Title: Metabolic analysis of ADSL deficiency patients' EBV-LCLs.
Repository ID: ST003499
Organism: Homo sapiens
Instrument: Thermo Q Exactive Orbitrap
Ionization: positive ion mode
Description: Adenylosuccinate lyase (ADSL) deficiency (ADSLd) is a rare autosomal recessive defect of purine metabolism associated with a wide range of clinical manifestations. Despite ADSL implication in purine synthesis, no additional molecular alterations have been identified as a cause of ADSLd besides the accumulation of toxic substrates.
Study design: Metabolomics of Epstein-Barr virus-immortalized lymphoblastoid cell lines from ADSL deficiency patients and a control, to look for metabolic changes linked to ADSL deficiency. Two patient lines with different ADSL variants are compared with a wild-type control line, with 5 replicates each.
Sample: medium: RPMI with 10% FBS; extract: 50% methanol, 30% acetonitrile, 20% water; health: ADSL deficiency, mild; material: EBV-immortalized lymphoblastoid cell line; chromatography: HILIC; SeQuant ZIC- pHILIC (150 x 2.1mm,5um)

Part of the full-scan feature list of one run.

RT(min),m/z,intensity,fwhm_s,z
18.20,670.801,7.9e4,8,-
18.20,336.872,7.3e4,8,-
18.22,268.902,5.4e5,9,-
18.22,356.856,4.7e5,10,-
18.22,542.857,3.8e5,11,-
18.22,480.857,2.9e5,9,-
18.22,186.918,2.5e5,11,-
18.22,396.848,2.3e5,11,-
18.22,290.910,1.6e5,8,-
18.22,502.839,1.6e5,11,-
18.22,462.820,1.2e5,11,-
18.22,122.006,9.1e4,8,-
18.22,292.882,8.4e4,9,-
18.24,228.910,4.4e5,13,-
18.24,224.912,3.7e5,10,-
18.24,374.892,1.4e5,10,-
18.24,458.875,1.3e5,9,-
18.24,558.831,1.2e5,10,-
18.24,284.867,1.1e5,13,-
18.26,434.830,7.6e4,6,-
18.31,372.830,1.4e5,10,-
18.31,144.933,1.2e5,17,-
18.33,306.858,3.6e5,12,-
18.33,328.866,3.1e5,13,-
18.33,350.848,2.7e5,12,-
18.33,202.892,2.5e5,13,-
18.33,218.896,2.4e5,28,-
18.33,412.848,1.8e5,12,-
18.33,366.822,1.8e5,15,-
18.33,284.876,1.6e5,9,-
18.33,268.864,1.5e5,13,-
18.33,146.932,1.2e5,17,-
18.33,180.904,1.2e5,20,-
18.33,428.822,1.1e5,15,-
18.33,144.923,9.8e4,7,-
18.33,574.805,8.1e4,15,-
18.33,496.830,7.5e4,8,-
18.35,244.884,2.4e5,13,-
18.35,322.832,2.1e5,15,-
18.35,284.838,1.7e5,14,-
18.35,219.930,1.0e5,24,-
18.35,388.804,8.0e4,19,-
18.37,282.839,8.1e5,11,-
18.37,122.946,2.3e5,14,-
18.37,218.866,2.0e5,13,-
18.37,80.954,1.9e5,18,-
18.37,234.870,1.6e5,15,-
18.37,212.084,1.2e5,16,-
18.37,338.806,9.9e4,11,-
18.37,158.922,8.8e4,18,-
18.39,216.868,8.7e5,13,-
18.39,96.928,5.5e5,13,-
18.39,277.095,4.4e5,20,1
18.39,260.858,3.5e5,10,-
18.39,243.981,2.7e5,18,-
18.39,344.840,2.6e5,13,-
18.39,138.919,2.4e5,11,-
18.39,255.063,2.2e5,18,-
18.39,178.903,1.5e5,20,-
18.39,444.796,1.2e5,11,-
18.39,382.796,1.1e5,13,-
18.39,306.884,7.9e4,15,-
18.39,590.779,7.8e4,11,-
18.41,325.177,7.7e5,19,-
18.41,298.813,3.8e5,10,-
18.41,364.964,3.6e5,22,-
18.41,366.961,3.5e5,20,-
18.41,276.831,1.7e5,9,-
18.41,79.990,1.6e5,20,-
18.41,360.814,1.4e5,11,-
18.41,194.877,1.3e5,14,-
18.41,368.958,1.3e5,22,-
18.41,300.812,1.1e5,10,-
18.41,322.858,1.0e5,10,-
18.41,242.042,8.6e4,27,-
18.41,174.896,7.7e4,11,-
18.41,314.787,7.5e4,5,-
18.41,250.843,7.2e4,9,-
18.43,232.842,1.4e5,9,-
18.43,161.905,1.3e5,15,-
18.43,231.099,1.1e5,18,-
18.43,317.115,9.2e4,19,-
18.43,196.878,8.8e4,16,-
18.43,156.946,7.9e4,19,-
18.43,288.007,7.7e4,16,-
18.43,278.830,7.3e4,5,-
18.43,180.872,7.3e4,9,-
18.45,421.173,1.4e5,28,-
18.45,332.162,7.4e4,18,-
18.48,232.040,3.7e5,20,-
18.48,153.958,1.7e5,15,-
18.48,326.181,1.4e5,19,-
18.48,198.923,1.4e5,18,-
18.52,156.042,1.7e5,25,-
18.52,167.082,8.7e4,27,-
18.54,98.984,3.7e5,9,-
18.58,709.791,9.7e4,46,-
18.60,329.013,1.1e5,13,-
18.60,284.867,8.3e4,20,-
18.64,98.984,3.4e5,11,-
18.64,334.874,1.4e5,13,-
18.69,290.884,1.9e5,11,-
18.69,139.050,1.1e5,10,-
18.69,710.220,8.3e4,24,-
18.73,173.078,9.7e4,41,-
18.77,212.087,1.4e5,18,-
18.79,318.900,2.2e5,52,-
18.79,212.085,1.7e5,60,-
18.79,340.882,1.3e5,46,-
18.79,208.939,8.0e4,70,-
18.84,212.103,1.4e5,43,-
18.84,348.990,1.3e5,56,-
18.84,464.883,7.9e4,46,-
18.86,274.910,3.7e5,57,-
18.86,252.144,2.4e5,149,-
18.86,252.928,1.2e5,65,-
18.86,402.882,1.1e5,42,-
18.86,380.874,9.0e4,29,-
18.86,526.883,8.6e4,47,-
18.86,414.850,7.9e4,119,-
18.88,98.984,4.3e5,15,-
18.88,380.900,1.2e5,57,-
18.90,710.077,1.1e5,23,-
18.90,184.073,9.4e4,70,-
18.92,145.134,1.0e5,142,-
18.92,212.128,9.8e4,20,-
18.98,266.897,7.8e4,62,-
19.05,827.921,1.2e5,13,-
19.05,198.124,8.6e4,148,-
19.07,130.159,1.1e5,141,-
19.09,98.984,4.1e5,8,-
19.13,139.050,1.1e5,29,-
19.15,204.922,7.6e4,119,-
19.17,212.105,1.5e5,75,-
19.17,164.981,8.7e4,64,-
19.20,98.984,4.5e5,10,-
19.30,139.050,9.6e4,19,-
19.34,190.127,1.1e5,208,-
19.39,126.055,2.0e5,153,-
19.41,140.021,1.3e5,177,-
19.41,710.220,1.1e5,15,-
19.45,709.935,1.5e5,34,-
19.49,710.077,1.2e5,38,-
19.56,98.984,4.2e5,15,-
19.58,144.066,1.5e5,241,-
19.58,165.068,9.4e4,145,-
19.64,226.144,7.6e4,34,-
19.66,139.050,1.0e5,15,-
19.66,162.112,7.4e4,121,-
19.68,212.064,1.0e5,33,-
19.68,186.912,9.5e4,107,-
19.68,90.111,9.1e4,105,-
19.75,143.011,7.4e4,156,-
19.79,139.050,9.6e4,8,-
19.81,125.038,1.1e5,157,-
19.88,124.041,7.9e4,61,-
19.88,710.221,7.7e4,6,-
19.94,709.791,9.6e4,41,-
19.94,345.038,7.6e4,74,-
19.96,98.984,4.6e5,29,-
19.96,212.085,2.0e5,69,-
19.98,235.137,8.3e4,182,-
20.00,143.040,3.7e5,145,-
20.00,168.066,7.8e4,60,-
20.03,180.044,7.8e5,196,-
20.03,141.051,1.9e5,165,-
20.05,116.002,9.3e4,146,-
20.07,166.064,1.1e5,159,-
20.07,292.908,9.9e4,145,-
20.07,159.065,7.4e4,199,-
20.09,123.040,7.0e5,165,-
20.09,164.067,6.5e5,180,-
20.09,136.950,1.9e5,151,-
20.09,212.106,1.8e5,55,-
20.09,348.029,1.7e5,246,-
20.09,142.948,1.6e5,199,-
20.09,186.944,1.4e5,245,-
20.09,139.050,1.1e5,41,-
20.09,140.068,9.6e4,63,-
20.09,154.044,8.0e4,153,-
20.13,710.077,8.2e4,32,-
20.15,149.100,1.0e5,120,-
20.17,97.991,7.8e5,178,-
20.17,180.964,8.8e4,157,-
20.26,157.029,2.2e5,165,-
20.26,347.035,7.8e4,68,-
20.39,152.128,1.0e5,215,-
20.41,171.138,8.1e4,129,-
20.43,445.165,2.3e5,52,-
20.47,216.066,5.1e5,74,-
20.49,212.062,9.1e4,20,-
20.52,236.073,2.7e5,72,-
20.52,275.104,1.4e5,78,-
20.52,162.076,9.3e4,247,-
20.56,235.080,4.4e5,74,1
20.56,212.109,8.4e4,19,-
20.58,98.984,3.8e5,18,-
20.58,242.914,9.4e4,143,-
20.66,162.929,1.8e5,152,-
20.66,139.050,8.0e4,8,-
